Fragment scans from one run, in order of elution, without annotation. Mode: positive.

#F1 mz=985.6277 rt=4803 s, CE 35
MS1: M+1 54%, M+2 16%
**Top (50-100%)** 468.3356 518.4128
**High (15-50%)** 450.3134 500.4738
**Mid (4-15%)** 532.3538 571.3010 621.3145
**Low (0-4%)** 482.3289

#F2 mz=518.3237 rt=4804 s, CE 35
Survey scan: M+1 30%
**Top (50-100%)** 501.4111 502.4085
**High (15-50%)** 183.9837
**Mid (4-15%)** 185.0753 500.4770
**Low (0-4%)** 186.0708

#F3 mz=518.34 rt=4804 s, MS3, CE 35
**Top (50-100%)** 500.4028
**High (15-50%)** 184.0458

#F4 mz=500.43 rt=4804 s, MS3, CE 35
**Top (50-100%)** 441.3151
**Mid (4-15%)** 329.9027
**Low (0-4%)** 188.9656 317.4835

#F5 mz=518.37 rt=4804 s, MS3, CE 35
**Top (50-100%)** 500.4059
**High (15-50%)** 184.0559

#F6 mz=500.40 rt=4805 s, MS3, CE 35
**Top (50-100%)** 441.2930
**Mid (4-15%)** 162.9306 442.3427
**Low (0-4%)** 166.0385 305.2917

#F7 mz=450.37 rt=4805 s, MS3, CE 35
**Top (50-100%)** 391.3149
**Low (0-4%)** 162.9863 211.0252 255.2974

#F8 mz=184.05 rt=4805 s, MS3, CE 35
**Top (50-100%)** 85.9445
**High (15-50%)** 124.9313
**Low (0-4%)** 60.0170 104.2585 165.7396

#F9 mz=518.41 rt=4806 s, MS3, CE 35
**Top (50-100%)** 500.4427
**High (15-50%)** 184.0336

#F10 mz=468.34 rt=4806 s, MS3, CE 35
**Top (50-100%)** 450.4924
**Mid (4-15%)** 184.1252

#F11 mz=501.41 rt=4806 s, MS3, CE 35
**Top (50-100%)** 442.2657
**High (15-50%)** 441.5055
**Mid (4-15%)** 443.3366

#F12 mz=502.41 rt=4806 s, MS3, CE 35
**Top (50-100%)** 443.3758
**High (15-50%)** 442.4528
**Low (0-4%)** 187.3034 441.3488

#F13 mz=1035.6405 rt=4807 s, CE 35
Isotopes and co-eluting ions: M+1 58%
**Top (50-100%)** 518.3191
**High (15-50%)** 500.3788
**Mid (4-15%)** 532.3107 621.2213
**Low (0-4%)** 976.6328

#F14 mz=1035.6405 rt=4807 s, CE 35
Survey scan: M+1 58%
**Top (50-100%)** 518.3770
**High (15-50%)** 500.3960 519.3350
**Mid (4-15%)** 501.3557 532.3580 621.2774
**Low (0-4%)** 622.3695

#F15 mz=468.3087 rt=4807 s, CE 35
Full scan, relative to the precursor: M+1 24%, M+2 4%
**Top (50-100%)** 450.3340
**High (15-50%)** 184.0540

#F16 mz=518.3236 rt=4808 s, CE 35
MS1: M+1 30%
**Top (50-100%)** 501.3751
**High (15-50%)** 502.4273
**Mid (4-15%)** 184.0173 185.0863

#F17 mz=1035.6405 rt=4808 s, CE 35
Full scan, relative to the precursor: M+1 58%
**Top (50-100%)** 518.3464 519.3867
**High (15-50%)** 500.3369 501.4010
**Mid (4-15%)** 502.5015 520.4142 532.5435 533.3722 621.2467 622.3109
**Low (0-4%)** 977.5912

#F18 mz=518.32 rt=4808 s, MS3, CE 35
**Top (50-100%)** 500.4343
**High (15-50%)** 184.0724

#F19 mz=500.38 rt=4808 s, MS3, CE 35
**Top (50-100%)** 441.3309
**Mid (4-15%)** 215.2370 305.2840 317.3993

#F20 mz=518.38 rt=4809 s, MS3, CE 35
**Top (50-100%)** 500.3897
**High (15-50%)** 184.0474

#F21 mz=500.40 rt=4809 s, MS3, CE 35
**Top (50-100%)** 441.2958
**Mid (4-15%)** 442.3519
**Low (0-4%)** 149.3874 162.8248 174.7731 287.0818

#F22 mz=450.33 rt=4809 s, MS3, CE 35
**Top (50-100%)** 391.3173
**Low (0-4%)** 162.9598 210.9520 255.2203

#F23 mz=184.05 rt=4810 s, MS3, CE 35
**Top (50-100%)** 85.9586
**High (15-50%)** 124.9652
**Mid (4-15%)** 60.1715 70.9884 166.1543
**Low (0-4%)** 87.3895

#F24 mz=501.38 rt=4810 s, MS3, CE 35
**Top (50-100%)** 442.2865
**High (15-50%)** 441.5321
**Mid (4-15%)** 443.3573
**Low (0-4%)** 163.0432

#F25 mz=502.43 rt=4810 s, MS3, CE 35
**Top (50-100%)** 443.2932
**High (15-50%)** 442.2011

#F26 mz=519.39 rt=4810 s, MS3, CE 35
**Top (50-100%)** 501.3813
**High (15-50%)** 184.1321
**Mid (4-15%)** 185.0588
**Low (0-4%)** 304.1328

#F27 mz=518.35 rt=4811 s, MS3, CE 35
**Top (50-100%)** 500.4156
**High (15-50%)** 184.0587

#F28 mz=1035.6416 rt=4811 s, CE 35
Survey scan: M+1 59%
**Top (50-100%)** 518.3505 519.3921
**High (15-50%)** 500.3379 501.3699 520.4532
**Mid (4-15%)** 502.5181 532.3514 533.4208 621.2034 622.2891
**Low (0-4%)** 534.5580 623.3545 977.3623 978.4944

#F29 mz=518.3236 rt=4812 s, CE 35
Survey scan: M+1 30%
**Top (50-100%)** 501.3834
**High (15-50%)** 502.4484
**Mid (4-15%)** 184.0131
**Low (0-4%)** 185.0740

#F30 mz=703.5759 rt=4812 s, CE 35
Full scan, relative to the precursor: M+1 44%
**Top (50-100%)** 685.5317
**Mid (4-15%)** 626.2831

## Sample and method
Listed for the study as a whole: food metagenome, blank sample
Acquired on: LTQ-FT (Thermo Fisher Scientific)
Run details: organism: food metagenome; food: Bread
Project: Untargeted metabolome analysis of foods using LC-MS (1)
